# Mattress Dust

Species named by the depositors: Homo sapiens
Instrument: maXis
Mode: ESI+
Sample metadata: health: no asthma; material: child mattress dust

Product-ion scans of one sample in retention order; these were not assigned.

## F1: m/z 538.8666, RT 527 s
133.0856 16
144.0763 10
177.1122 27
215.1279 87
221.1386 11
283.2635 100
289.1692 12
333.1931 18
375.1965 11
419.2301 9

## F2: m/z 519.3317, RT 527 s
133.0862 3
144.0773 3
162.9919 4
164.9882 2
166.0877 3
177.1139 2
283.2654 2
333.1908 2
359.2048 3
516.3232 4
517.3697 15
519.3308 100

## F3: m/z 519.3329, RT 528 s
133.0866 3
144.0744 5
162.9918 5
166.0888 2
188.1076 2
233.0691 2
333.1857 5
359.2080 2
375.2125 2
516.3179 3
516.8213 6
517.3704 15
519.3317 100

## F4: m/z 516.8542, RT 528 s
133.0858 80
144.0760 100
166.0895 32
177.1105 31
187.1352 71
221.1423 27
283.2613 54
284.2718 41
289.1569 36
311.2935 37
334.1839 32
377.2170 52
399.2731 33
421.2347 27
494.3124 31

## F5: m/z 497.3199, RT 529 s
133.0864 3
144.0764 4
166.0930 4
177.1125 2
287.1506 2
331.1775 2
333.1881 4
334.1954 2
377.2133 3
399.2715 2
413.2780 2
419.2249 2
421.2454 2
481.2642 2
494.3172 5
494.8085 4
495.3200 2
497.3194 100

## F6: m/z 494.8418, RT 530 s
133.0891 100
144.0812 72
166.0907 57
175.0951 45
177.1147 97
188.1012 48
221.1369 43
289.1651 46
333.1886 100
377.2159 59
427.2072 50

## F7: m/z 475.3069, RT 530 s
133.0867 4
166.0878 2
177.1120 2
333.1905 3
334.1864 2
375.2145 2
377.2165 4
435.2241 3
472.2991 5
472.7893 3
473.3443 12
475.3062 100

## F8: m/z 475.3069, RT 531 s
133.0872 3
144.0810 4
166.0899 4
177.1111 3
189.0425 2
333.1871 7
377.2173 2
472.2989 3
472.8042 5
473.3403 9
475.3054 100

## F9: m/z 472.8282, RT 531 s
133.0848 73
144.0755 57
166.0910 22
177.1149 100
188.1051 23
221.1366 20
289.1673 25
333.1934 23
375.2008 41
377.2151 31

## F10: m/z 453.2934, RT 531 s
133.0867 6
166.0883 4
177.1094 3
333.1840 5
377.2148 3
437.2345 4
450.2875 6
450.7932 5
451.2858 5
453.2928 100

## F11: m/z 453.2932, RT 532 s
144.0779 3
177.1094 5
289.1619 3
333.1864 4
419.2172 4
450.2893 6
450.7798 5
451.2856 4
451.7898 4
453.2915 100

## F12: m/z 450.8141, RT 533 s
133.0870 21
144.0784 15
177.1136 26
189.0425 17
369.2960 100
370.2962 36
377.2113 13
428.2743 17
437.2357 15

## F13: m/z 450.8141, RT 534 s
369.2976 100
370.2995 24
371.3035 4

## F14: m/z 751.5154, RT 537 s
177.1091 1
751.5162 100

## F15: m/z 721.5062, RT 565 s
721.5056 100

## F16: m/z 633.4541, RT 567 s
632.0579 8
632.3936 4
632.7256 6
633.3815 5
633.4535 100

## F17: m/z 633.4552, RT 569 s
631.4461 1
633.4551 100

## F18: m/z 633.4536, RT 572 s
633.4536 100

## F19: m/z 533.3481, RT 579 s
133.0855 6
177.1143 4
333.1915 6
377.2132 6
533.3465 100

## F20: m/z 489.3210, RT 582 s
133.0905 5
144.0727 7
177.1115 7
333.1869 7
489.3186 100

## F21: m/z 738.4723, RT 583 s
144.0786 6
166.0922 9
177.1110 7
210.1159 7
221.1359 5
232.1337 5
289.1644 8
333.1912 5
735.5212 10
738.4697 100

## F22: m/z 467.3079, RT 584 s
143.1063 9
283.2587 12
464.3081 9
467.3073 100

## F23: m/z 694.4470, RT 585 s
133.0866 5
144.0762 7
166.0913 6
177.1100 4
188.1069 5
254.1416 4
289.1668 6
333.1839 3
691.4977 10
692.4933 9
694.4468 100

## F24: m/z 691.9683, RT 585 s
131.0728 25
133.0858 98
144.0777 100
166.0900 70
177.1143 88
188.1025 51
221.1405 28
232.1267 22
289.1617 28
290.1700 24
331.1675 28
333.1846 51
657.3586 22
691.9591 26

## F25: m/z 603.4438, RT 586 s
601.4208 3
603.4424 100

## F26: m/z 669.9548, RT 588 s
131.0705 30
133.0876 59
144.0753 80
166.0905 86
177.1129 99
188.1026 100
210.1145 28
289.1605 42
333.1942 42
657.3730 34

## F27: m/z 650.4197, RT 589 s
122.0641 2
133.0856 5
144.0767 8
166.0913 6
177.1132 4
188.1055 3
289.1694 3
529.4034 2
647.4695 15
648.4708 12
650.4196 100

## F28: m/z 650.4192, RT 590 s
133.0849 4
144.0754 3
166.0887 6
177.1105 3
188.1056 7
221.1341 3
289.1613 3
333.1873 2
377.2134 2
647.4702 11
648.4774 11
650.4213 100

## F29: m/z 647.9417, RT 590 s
133.0869 72
144.0771 55
166.0898 40
177.1118 100
188.1015 52
221.1365 22
265.1636 20
289.1601 31
331.1745 23
333.1894 35
349.1811 30
377.2148 25

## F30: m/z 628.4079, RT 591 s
133.0852 5
144.0767 5
177.1109 3
188.1019 2
221.1402 2
333.1908 3
419.2184 2
569.3176 2
613.3239 1
625.3972 2
628.4068 100
